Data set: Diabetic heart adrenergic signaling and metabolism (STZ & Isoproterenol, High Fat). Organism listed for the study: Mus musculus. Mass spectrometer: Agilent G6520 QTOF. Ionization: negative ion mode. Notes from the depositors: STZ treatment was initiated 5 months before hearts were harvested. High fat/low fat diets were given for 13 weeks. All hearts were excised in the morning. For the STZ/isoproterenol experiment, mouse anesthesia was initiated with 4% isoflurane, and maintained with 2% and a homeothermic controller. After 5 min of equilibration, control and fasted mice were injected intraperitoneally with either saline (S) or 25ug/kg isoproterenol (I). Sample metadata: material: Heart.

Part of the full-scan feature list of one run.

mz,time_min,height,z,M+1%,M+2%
647.280,2.37,1.8e3,-,-,-
459.184,2.37,1.8e3,-,-,-
633.286,2.37,1.7e3,-,-,-
707.319,2.37,1.7e3,-,-,-
503.099,2.37,1.6e3,1,42,-
533.218,2.37,1.6e3,-,-,-
573.236,2.37,1.6e3,-,-,-
325.035,2.38,1.0e4,1,19,35
258.921,2.38,7.6e3,1,23,11
330.919,2.38,3.2e3,-,-,-
391.289,2.40,2.4e4,1,28,-
211.080,2.40,1.7e4,1,17,8
405.157,2.40,1.6e4,1,34,13
331.268,2.40,1.6e4,1,27,8
59.015,2.40,1.2e4,-,-,-
93.035,2.40,1.2e4,1,6,-
271.101,2.40,1.0e4,-,-,-
289.059,2.40,8.2e3,1,20,15
465.128,2.40,5.4e3,1,36,-
285.099,2.40,4.4e3,-,-,-
157.123,2.42,2.7e3,-,-,-
146.029,2.43,1.9e3,-,-,-
996.011,2.47,4.8e3,1,26,-
197.809,2.53,2.0e3,-,-,-
248.974,2.58,1.6e3,-,-,-
255.089,2.62,2.2e3,-,-,-
411.110,2.65,2.8e3,-,-,-
375.133,2.65,1.6e3,1,21,-
389.309,2.80,1.6e3,-,-,-
116.962,2.82,1.6e3,-,-,-
241.075,3.00,1.6e3,-,-,-
161.845,3.00,1.6e3,-,-,-
421.228,3.02,6.0e4,1,24,8
337.207,3.11,4.9e3,1,20,16
307.195,3.11,4.2e3,1,24,-
351.222,3.11,4.0e3,1,21,-
321.211,3.11,3.4e3,1,28,-
395.249,3.11,2.9e3,-,-,-
381.233,3.13,4.5e3,1,27,-
323.192,3.13,3.7e3,-,-,-
367.227,3.13,3.1e3,1,26,-
293.180,3.15,1.7e4,1,15,7
425.259,3.15,3.3e3,1,22,-
469.285,3.15,2.4e3,1,27,-
439.275,3.15,2.4e3,1,22,-
411.243,3.15,2.2e3,1,22,-
455.269,3.15,1.7e3,1,44,-
309.176,3.16,5.8e3,1,19,-
289.060,3.16,2.2e3,-,-,-
353.202,3.18,6.2e3,1,18,-
397.228,3.18,4.4e3,1,25,12
279.164,3.18,3.7e3,-,-,-
485.281,3.18,2.8e3,-,-,-
441.254,3.20,3.2e3,1,33,-
529.305,3.21,1.9e3,1,40,-
573.332,3.21,1.6e3,1,31,-
265.149,3.25,3.7e4,1,16,7
134.048,3.26,2.1e3,-,-,-
349.207,3.28,7.1e3,1,24,-
377.238,3.28,2.4e3,-,-,-
339.200,3.35,3.1e3,1,26,-
325.185,3.36,1.2e4,1,23,7
450.292,3.38,1.6e3,1,35,-
311.170,3.43,1.4e4,1,19,10
289.060,3.48,2.3e3,-,-,-
207.070,3.50,1.2e4,-,-,-
297.154,3.51,5.2e3,1,19,-
246.047,3.69,1.6e3,-,-,-
285.099,3.71,2.1e3,-,-,-
251.097,3.83,9.2e3,1,15,8
391.019,3.83,1.7e3,-,-,-
248.974,3.89,2.3e3,-,-,-
208.072,3.89,2.0e3,-,-,-
313.042,3.91,3.1e3,-,-,-
325.031,3.94,2.1e3,-,-,-
429.137,3.96,1.7e3,-,-,-
245.044,3.98,1.5e4,-,-,-
209.068,4.06,3.6e3,1,15,-
247.043,4.08,8.4e3,-,-,-
297.245,4.32,3.0e3,1,28,-
255.234,4.37,8.2e4,1,18,2
249.040,4.37,1.6e3,-,-,-
241.218,4.41,3.5e3,1,20,-
269.248,4.42,4.0e3,1,19,-
285.101,4.42,2.5e3,-,-,-
283.266,4.51,9.9e4,1,20,3
227.203,4.51,6.8e3,1,16,-
325.031,4.64,2.2e3,-,-,-
233.001,4.76,1.9e3,-,-,-
272.885,4.76,1.6e3,-,-,-
199.171,4.82,2.7e3,-,-,-
275.108,4.86,1.6e3,-,-,-
249.039,4.89,1.6e3,-,-,-
325.032,4.91,2.2e3,1,35,-
176.046,4.99,3.5e3,-,-,-
289.061,5.09,2.4e3,-,-,-
233.003,5.27,1.8e3,-,-,-
392.293,5.29,1.6e3,-,-,-
286.913,5.30,1.9e3,-,-,-
313.183,5.32,2.1e3,-,-,-
